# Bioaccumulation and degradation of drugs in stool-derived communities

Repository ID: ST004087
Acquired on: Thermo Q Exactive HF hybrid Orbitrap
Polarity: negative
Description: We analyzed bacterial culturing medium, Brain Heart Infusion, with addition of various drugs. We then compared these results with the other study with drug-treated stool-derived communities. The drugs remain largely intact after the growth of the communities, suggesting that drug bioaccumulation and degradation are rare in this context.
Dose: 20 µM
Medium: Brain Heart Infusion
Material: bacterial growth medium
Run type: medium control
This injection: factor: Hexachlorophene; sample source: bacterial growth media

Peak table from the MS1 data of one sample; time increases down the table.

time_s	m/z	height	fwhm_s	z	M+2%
44	232.975	1.8e5	2	-	-
44	362.157	1.6e5	6	-	-
44	289.121	1.4e5	13	-	-
44	253.119	1.4e5	8	-	-
45	119.034	1.1e6	3	-	-
45	218.013	1.1e6	3	-	-
45	216.056	6.0e5	3	-	-
45	320.074	3.0e5	4	-	-
45	268.060	2.7e5	3	-	-
45	144.959	2.4e5	3	-	-
45	280.130	2.1e5	4	-	-
45	291.200	2.0e5	8	-	-
45	254.013	1.6e5	2	-	-
45	306.095	1.5e5	5	-	-
45	368.219	1.5e5	12	-	-
45	267.010	1.4e5	5	-	-
45	291.135	1.4e5	6	-	-
45	305.216	1.4e5	8	-	-
45	174.040	1.4e5	7	-	-
45	139.003	1.3e5	4	-	-
45	527.252	5.2e5	4	1	-
45	175.097	4.3e5	3	-	-
45	246.078	2.3e5	7	-	-
45	170.045	2.2e5	8	-	-
45	99.008	1.6e5	9	-	-
45	299.016	1.5e5	16	-	-
45	231.068	1.4e5	4	-	-
45	295.130	1.3e5	4	-	-
45	250.072	8.3e5	5	1	-
45	184.097	4.5e5	3	-	-
45	332.125	3.0e5	6	-	-
45	286.120	2.6e5	6	-	-
45	249.098	2.4e5	3	-	-
45	342.172	2.4e5	3	-	-
45	233.028	1.5e5	3	-	-
45	205.029	1.4e5	13	-	-
45	134.865	1.3e5	9	-	-
45	385.188	1.3e5	6	-	-
46	94.994	1.2e6	6	-	-
46	246.067	6.8e5	3	-	-
46	71.013	4.3e5	4	-	-
46	303.125	4.0e5	3	-	-
46	152.035	3.6e5	6	-	-
46	155.011	3.6e5	3	-	-
46	159.007	2.4e5	8	-	-
46	91.054	1.9e5	5	-	-
46	371.182	1.4e5	2	-	-
46	245.093	5.8e5	4	-	-
46	290.034	4.0e5	5	-	-
46	147.026	3.0e5	5	-	-
46	386.198	2.8e5	3	-	-
46	277.184	2.3e5	8	-	-
46	289.141	2.0e5	5	-	-
46	145.031	1.5e5	4	-	-
46	317.078	1.5e5	4	-	-
47	250.108	9.4e5	4	1	-
47	216.930	4.8e5	2	-	-
47	230.960	2.1e5	2	-	-
47	434.198	1.4e5	3	-	-
47	174.077	1.5e6	2	1	-
47	87.044	9.7e5	2	-	-
47	411.103	4.2e5	3	-	-
47	303.084	2.9e5	5	-	-
47	184.079	2.4e5	5	-	-
47	213.124	1.8e5	5	-	-
48	253.002	1.4e6	3	1	-
48	358.168	2.5e5	2	-	-
48	173.056	2.2e5	2	-	-
48	339.156	1.3e5	3	-	-
48	153.041	6.0e5	4	-	-
48	208.061	3.5e5	7	-	-
48	237.041	3.3e5	4	-	-
48	233.012	2.5e5	6	-	-
48	154.050	1.9e5	6	-	-
48	214.072	1.9e5	5	-	-
48	293.055	1.7e5	5	-	-
48	217.091	1.7e5	7	-	-
48	221.012	1.6e5	5	-	-
48	376.157	9.7e5	4	1	-
48	232.119	7.4e5	2	-	-
48	219.059	7.1e5	4	1	30
48	201.088	6.2e5	4	-	-
48	496.283	3.8e5	3	-	-
48	184.080	3.6e5	3	-	-
48	283.008	3.3e5	5	-	-
48	317.125	3.2e5	4	-	-
48	441.168	3.0e5	4	-	-
48	156.030	2.9e5	3	-	-
48	229.083	2.8e5	3	-	-
48	195.077	2.6e5	5	-	-
48	240.088	2.3e5	3	-	-
48	179.038	2.0e5	5	-	-
48	427.225	2.0e5	4	-	-
48	127.997	1.8e5	8	-	-
48	345.135	1.6e5	4	-	-
48	239.104	1.6e5	4	-	-
48	405.128	1.6e5	2	-	-
48	285.146	1.5e5	8	-	-
48	439.257	1.4e5	10	-	-
48	285.182	1.3e5	7	-	-
48	415.168	1.3e5	3	-	-
49	309.101	1.3e6	3	1	-
49	301.141	1.1e6	5	1	-
49	389.154	9.2e5	3	-	-
49	251.070	6.7e5	5	-	-
49	329.013	6.1e5	6	1	-
49	324.010	5.6e5	2	1	-
49	255.135	5.2e5	5	-	-
49	357.167	4.9e5	5	-	-
49	362.141	4.6e5	2	1	-
49	197.056	4.3e5	3	-	-
49	366.166	3.9e5	3	-	-
49	420.182	3.6e5	2	-	-
49	232.028	3.1e5	3	-	-
49	169.017	2.7e5	3	-	-
49	467.097	2.7e5	4	-	-
49	157.050	2.6e5	3	-	-
49	182.388	2.4e5	2	-	-
49	183.780	2.4e5	2	-	-
49	260.078	2.0e5	5	-	-
49	311.125	1.7e5	5	-	-
49	187.061	1.7e5	6	-	-
49	212.093	1.7e5	10	-	-
49	175.002	1.6e5	10	-	-
49	92.006	1.6e5	10	-	-
49	273.146	1.5e5	8	-	-
49	241.041	1.5e5	5	-	-
49	281.115	1.4e5	7	-	-
49	216.088	1.4e6	7	-	-
49	480.172	1.3e6	3	1	-
49	84.950	9.0e5	8	-	-
49	374.144	8.8e5	4	1	-
49	243.135	7.9e5	6	1	-
49	295.109	6.6e5	3	-	-
49	328.157	4.8e5	3	-	-
49	138.055	4.2e5	11	-	-
49	413.209	3.8e5	2	-	-
49	227.089	3.7e5	4	-	-
49	266.115	3.5e5	3	-	-
49	509.209	3.2e5	3	-	-
49	257.078	3.1e5	5	-	-
49	148.043	3.1e5	8	-	-
49	171.029	2.8e5	4	-	-
49	370.016	2.7e5	5	-	-
49	132.867	2.6e5	7	-	-
49	256.950	2.4e5	4	-	-
49	372.182	2.3e5	3	-	-
49	394.198	2.2e5	3	-	-
49	212.056	2.0e5	5	-	-
49	228.087	1.9e5	4	-	-
49	290.107	1.9e5	10	-	-
49	272.114	1.8e5	5	-	-
49	354.082	1.8e5	5	-	-
49	188.933	1.7e5	8	-	-
49	179.034	1.6e5	8	-	-
49	245.049	1.6e5	5	-	-
49	94.029	1.4e5	6	-	-
49	208.010	1.4e5	3	-	-
49	134.060	1.3e5	5	-	-
50	331.156	7.8e5	3	-	-
50	113.024	6.5e5	6	-	-
50	112.016	4.9e5	4	-	-
50	410.210	4.2e5	3	-	-
50	297.075	3.8e5	4	-	-
50	325.141	3.4e5	6	-	-
50	269.151	2.8e5	3	-	-
50	196.097	2.2e5	4	-	-
50	199.072	2.2e5	6	-	-
50	152.071	1.8e5	3	-	-
50	260.114	1.8e5	3	-	-
50	304.048	1.7e5	6	-	-
50	173.002	1.7e5	5	-	-
50	282.019	1.6e5	3	-	-
50	281.026	1.4e5	12	-	-
50	315.027	1.3e5	3	-	-
50	229.119	1.2e6	8	1	-
50	342.203	1.0e6	6	-	-
50	151.006	9.2e5	4	-	-
50	425.209	6.2e5	5	-	-
50	389.052	5.4e5	7	-	-
50	210.016	5.4e5	17	-	-
50	194.045	4.7e5	5	-	-
50	246.991	4.6e5	2	-	-
50	248.060	3.9e5	5	-	-
50	211.008	3.8e5	17	-	-
50	276.113	3.7e5	7	-	-
50	303.099	2.8e5	8	-	-
50	456.194	2.1e5	2	-	-
50	491.251	2.1e5	4	-	-
50	538.294	1.8e5	2	-	-
50	72.775	1.7e5	3	-	-
50	467.081	1.7e5	3	-	-
50	218.997	1.7e5	5	-	-
50	72.774	1.5e5	4	-	-
50	154.087	1.4e5	5	-	-
50	425.173	9.2e5	3	1	-
50	283.130	7.1e5	11	-	-
50	254.067	5.9e5	4	-	-
50	173.062	4.2e5	5	-	-
50	200.056	3.9e5	3	-	-
50	424.225	3.7e5	3	-	-
50	217.065	2.8e5	5	-	-
50	444.156	2.7e5	3	-	-
50	247.109	2.4e5	5	-	-
50	315.922	2.1e5	3	-	-
50	326.123	2.0e5	6	-	-
50	316.119	1.7e5	5	-	-
50	321.110	1.7e5	4	-	-
50	391.024	1.4e5	3	-	-
51	231.077	8.6e5	7	1	-
51	332.059	6.3e5	6	-	-
51	215.067	2.6e5	3	-	-
51	239.997	2.2e5	6	-	-
51	119.036	2.1e5	2	-	-
51	292.115	1.7e5	3	-	-
51	487.144	1.6e5	2	-	-
51	234.061	1.6e5	3	-	-
51	361.096	1.4e5	5	-	-
51	446.291	1.4e5	4	-	-
51	304.079	3.7e5	5	-	-
51	102.019	3.0e5	7	-	-
51	168.066	2.5e5	7	-	-
51	226.018	2.3e5	10	-	-
51	432.145	2.1e5	2	-	-
51	343.207	2.0e5	5	-	-
51	113.008	1.9e5	4	-	-
51	149.024	1.7e5	8	-	-
51	297.109	1.6e5	4	-	-
51	412.082	1.6e5	3	-	-
51	303.131	1.4e5	4	-	-
51	217.016	1.4e5	4	-	-
51	173.926	1.4e5	7	-	-
52	115.039	1.4e6	8	-	-
52	257.067	4.0e5	8	-	-
52	262.097	3.4e5	6	-	-
52	334.056	2.5e5	5	-	-
52	279.057	2.4e5	6	-	-
52	135.010	2.1e5	8	-	-
52	89.004	1.9e5	6	-	-
52	139.051	1.3e5	4	-	-
52	325.120	9.8e5	6	-	-
52	129.019	4.2e5	5	-	-
52	296.082	3.7e5	4	-	-
52	143.046	2.4e5	5	-	-
52	85.029	1.6e5	8	-	-
53	243.081	3.0e5	3	-	-
53	75.008	2.7e5	8	-	-
53	237.088	2.6e5	3	-	-
53	601.159	1.8e5	4	-	-
53	308.081	1.6e5	5	-	-
53	272.125	8.2e5	5	-	-
53	134.046	7.2e5	6	-	-
53	114.019	6.8e5	6	-	-
53	241.048	6.4e5	3	-	-
53	105.016	2.0e5	3	-	-
53	567.247	1.8e5	4	-	-
53	432.181	1.7e5	4	-	-
53	386.193	1.6e5	5	-	-
53	182.045	5.7e5	8	-	-
53	253.083	4.4e5	5	-	-
53	142.050	4.2e5	13	-	-
53	80.964	2.5e5	8	-	-
53	206.940	2.0e5	3	-	-
53	79.956	2.0e5	7	-	-
53	242.093	1.7e5	5	-	-
53	325.045	1.6e5	4	-	-
53	153.066	1.4e5	6	-	-
54	468.247	1.2e6	4	1	-
54	272.104	1.2e6	6	1	-
54	169.061	1.0e6	5	-	-
54	318.110	9.6e5	6	1	-
54	341.044	9.6e5	4	-	-
54	538.209	7.0e5	4	1	-
54	194.996	6.3e5	7	-	-
54	355.076	3.3e5	3	-	-
54	127.039	3.0e5	6	-	-
54	537.166	2.0e5	4	-	-
54	779.293	1.6e5	3	-	-
54	260.104	1.5e6	5	1	-
54	309.109	1.3e6	5	1	-
54	286.141	1.0e6	5	1	-
54	483.211	9.1e5	4	1	-
54	143.034	8.8e5	5	-	-
54	219.077	8.2e5	5	1	-
54	514.231	5.1e5	4	1	-
54	306.110	2.0e5	5	-	-
55	277.060	8.1e5	6	-	-
55	277.096	4.3e5	5	-	-
55	248.078	3.4e5	7	-	-
55	182.028	3.3e5	9	-	-
55	301.083	3.2e5	4	-	-
55	204.087	2.5e5	3	-	-
55	181.061	2.4e5	3	-	-
55	99.044	2.2e5	5	-	-
55	169.014	1.6e5	4	-	-
55	156.996	1.5e5	3	-	-
55	124.027	1.3e5	2	-	-
55	188.998	1.3e5	7	-	-
55	186.040	1.3e6	5	-	-
55	275.104	1.3e6	4	-	-
55	505.230	9.6e5	5	1	-
55	482.262	9.6e5	4	1	-
55	287.125	6.7e5	10	-	-
55	263.104	6.2e5	5	-	-
55	60.279	5.8e5	5	-	-
55	60.280	5.7e5	5	-	-
55	197.129	5.7e5	5	-	-
55	242.117	5.0e5	5	-	-
55	140.035	4.6e5	6	-	-
55	114.055	3.7e5	12	-	-
55	269.114	3.7e5	7	-	-
55	171.946	3.6e5	4	-	-
55	181.098	3.6e5	5	-	-
55	189.040	3.5e5	5	-	-
55	288.109	3.4e5	8	-	-
55	386.157	3.0e5	5	-	-
55	517.231	3.0e5	2	-	-
55	223.020	2.9e5	11	-	-
55	169.098	2.8e5	5	-	-
55	502.231	2.1e5	4	-	-
55	477.246	2.1e5	3	-	-
55	391.184	1.9e5	5	-	-
55	342.048	1.6e5	3	-	-
55	242.175	1.6e5	3	-	-
55	173.962	1.4e5	2	-	-
55	212.056	1.3e5	3	-	-
55	331.115	1.3e6	3	1	-
55	190.076	9.0e5	3	-	-
55	271.096	5.2e5	4	-	-
55	80.964	4.9e5	6	-	-
55	247.099	4.8e5	5	-	-
55	264.037	2.9e5	3	-	-
55	138.019	2.8e5	5	-	-
55	213.124	2.7e5	4	-	-
55	238.049	2.4e5	3	-	-
55	273.092	2.4e5	5	-	-
55	206.012	2.2e5	5	-	-
55	355.207	2.1e5	6	-	-
55	133.050	2.0e5	15	-	-
55	235.072	1.9e5	2	-	-
55	274.130	1.9e5	9	-	-
55	230.067	1.8e5	4	-	-
55	227.103	1.6e5	5	-	-
55	175.024	1.6e5	3	-	-
55	242.049	1.4e5	6	-	-
55	208.010	1.4e5	3	-	-
56	198.077	1.4e6	5	1	-
56	173.045	1.3e6	10	-	-
56	202.072	8.9e5	7	-	-
56	385.070	5.1e5	3	-	-
56	159.029	4.7e5	7	-	-
56	79.956	4.1e5	3	-	-
56	152.986	3.5e5	8	-	-
56	127.000	3.4e5	5	-	-
56	362.136	3.3e5	2	-	-
56	229.952	2.9e5	3	-	-
56	273.017	2.9e5	32	-	-
56	596.331	2.0e5	4	-	-
56	205.017	1.9e5	4	-	-
56	246.044	1.8e5	5	-	-
56	251.077	1.7e5	2	-	-
56	115.020	1.3e6	5	-	-
56	172.061	1.2e6	9	-	-
56	330.167	1.0e6	5	-	-
56	245.984	7.2e5	3	-	-
56	94.994	6.3e5	5	-	-
56	316.151	4.3e5	3	-	-
56	135.026	3.7e5	8	-	-
56	119.034	3.3e5	8	-	-
56	112.963	3.2e5	5	-	-
56	276.055	3.2e5	12	-	-
56	161.026	2.9e5	4	-	-
56	259.001	2.8e5	6	-	-
56	114.024	2.7e5	4	-	-
56	205.029	1.9e5	4	-	-
56	155.034	1.6e5	3	-	-
57	353.135	1.3e6	4	1	-
57	181.050	1.1e6	5	-	-
57	232.975	9.2e5	3	-	-
57	156.030	6.6e5	4	-	-
57	363.141	5.4e5	2	-	-
57	128.071	4.8e5	5	-	-
57	415.220	4.2e5	5	-	-
57	198.023	3.5e5	5	-	-
57	350.136	3.3e5	3	-	-
57	144.959	2.7e5	2	-	-
57	278.981	2.6e5	2	-	-
57	299.080	2.6e5	7	-	-
57	241.974	2.0e5	4	-	-
57	201.088	2.0e5	3	-	-
57	201.038	1.2e6	3	-	-
57	281.099	9.0e5	4	-	-
57	460.230	7.7e5	3	-	-
57	332.097	7.7e5	3	-	-
57	308.135	6.8e5	2	-	-
58	179.056	1.2e6	4	-	-
58	254.080	1.1e6	3	-	-
58	87.008	9.7e5	5	-	-
58	366.177	8.6e5	3	-	-
58	160.061	5.7e5	4	-	-
